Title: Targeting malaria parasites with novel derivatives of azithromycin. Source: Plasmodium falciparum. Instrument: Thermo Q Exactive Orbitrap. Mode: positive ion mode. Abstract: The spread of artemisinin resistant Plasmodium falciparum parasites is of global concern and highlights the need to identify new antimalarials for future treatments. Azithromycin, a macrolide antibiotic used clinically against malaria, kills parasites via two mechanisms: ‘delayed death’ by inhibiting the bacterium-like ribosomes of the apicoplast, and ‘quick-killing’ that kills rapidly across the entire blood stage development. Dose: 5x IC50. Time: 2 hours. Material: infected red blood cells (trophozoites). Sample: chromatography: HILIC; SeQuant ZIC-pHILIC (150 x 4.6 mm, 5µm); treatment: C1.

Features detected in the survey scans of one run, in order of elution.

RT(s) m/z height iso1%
348 792.558 2.5e4 -
349 878.813 9.9e4 -
349 852.792 3.2e4 -
349 890.814 2.4e4 -
349 839.698 2.4e4 -
349 664.587 2.3e4 -
350 152.100 4.1e4 -
350 948.776 2.9e4 -
350 1105.740 2.5e4 -
351 530.283 4.1e4 -
351 759.320 3.5e4 -
351 475.874 3.1e4 -
351 133.086 2.9e4 -
351 530.830 2.8e4 -
351 577.520 2.4e4 -
352 1094.750 4.0e4 -
352 476.250 3.4e4 -
352 198.076 3.1e4 -
353 898.785 8.6e4 -
353 192.069 5.4e4 -
353 1021.759 3.6e4 -
353 370.355 3.4e4 -
354 413.859 6.9e4 -
354 173.079 4.8e4 -
354 838.687 2.5e4 -
355 937.777 4.0e4 -
355 581.837 2.4e4 -
355 249.157 2.4e4 -
355 435.856 2.3e4 -
356 424.864 7.2e4 -
356 307.115 3.6e4 -
357 590.857 7.1e4 -
357 506.875 4.5e4 -
357 979.767 3.6e4 -
357 1063.751 2.7e4 -
357 675.338 2.4e4 -
358 1136.742 5.1e4 -
358 130.086 4.2e4 -
358 1083.758 2.9e4 -
359 758.820 8.9e4 22
